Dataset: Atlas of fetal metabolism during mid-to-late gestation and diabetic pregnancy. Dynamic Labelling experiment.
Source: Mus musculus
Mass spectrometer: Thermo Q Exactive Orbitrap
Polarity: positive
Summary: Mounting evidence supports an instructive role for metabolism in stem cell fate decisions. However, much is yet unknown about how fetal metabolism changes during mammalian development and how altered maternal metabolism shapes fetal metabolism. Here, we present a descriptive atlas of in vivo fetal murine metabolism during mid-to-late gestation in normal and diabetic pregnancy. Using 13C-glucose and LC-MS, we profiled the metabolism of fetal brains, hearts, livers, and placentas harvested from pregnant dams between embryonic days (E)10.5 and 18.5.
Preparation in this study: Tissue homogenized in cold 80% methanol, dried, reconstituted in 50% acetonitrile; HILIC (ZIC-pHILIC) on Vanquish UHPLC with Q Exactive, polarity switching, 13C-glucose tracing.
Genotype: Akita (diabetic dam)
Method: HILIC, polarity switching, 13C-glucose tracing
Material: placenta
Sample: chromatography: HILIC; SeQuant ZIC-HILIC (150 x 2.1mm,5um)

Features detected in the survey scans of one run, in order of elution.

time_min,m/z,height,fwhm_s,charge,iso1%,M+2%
25.17,113.111,2.1e3,34,-,-,-
25.23,168.938,3.2e3,31,-,-,-
25.23,526.429,2.9e3,38,-,-,-
25.23,244.132,2.8e3,86,-,-,-
25.29,581.836,3.9e3,182,-,-,-
25.29,215.094,3.2e3,24,-,-,-
25.29,227.200,3.0e3,97,-,-,-
25.29,132.101,3.0e3,155,-,-,-
25.29,835.755,3.0e3,27,-,-,-
25.29,124.087,3.0e3,124,-,-,-
25.29,795.735,2.7e3,41,-,-,-
25.29,126.055,2.6e3,27,-,-,-
25.29,990.754,2.3e3,24,-,-,-
25.29,149.096,2.1e3,41,-,-,-
25.34,393.862,4.4e3,130,-,-,-
25.34,404.433,3.4e3,161,-,-,-
25.40,112.108,2.6e4,66,-,-,-
25.40,445.118,3.6e3,192,-,-,-
25.40,280.161,3.1e3,69,-,-,-
25.40,251.200,2.2e3,55,-,-,-
25.46,128.974,3.2e3,65,-,-,-
25.46,466.855,2.7e3,117,-,-,-
25.46,239.161,2.5e3,24,-,-,-
25.51,90.092,3.5e4,48,-,-,-
25.51,625.800,5.0e3,35,-,-,-
25.51,146.117,4.2e3,176,-,-,-
25.51,128.932,4.1e3,120,-,-,-
25.51,150.112,3.2e3,79,-,-,-
25.51,212.164,2.3e3,21,-,-,-
25.51,427.179,2.1e3,31,-,-,-
25.57,102.091,2.7e4,79,-,-,-
25.57,327.336,2.5e3,69,-,-,-
25.63,112.107,2.4e4,14,-,-,-
25.63,143.081,3.3e3,89,-,-,-
25.63,128.992,2.9e3,27,-,-,-
25.63,990.753,2.8e3,42,-,-,-
25.68,128.948,4.7e4,38,-,-,-
25.68,128.969,7.7e3,27,-,-,-
25.68,625.784,5.8e3,83,-,-,-
25.68,771.781,4.0e3,120,-,-,-
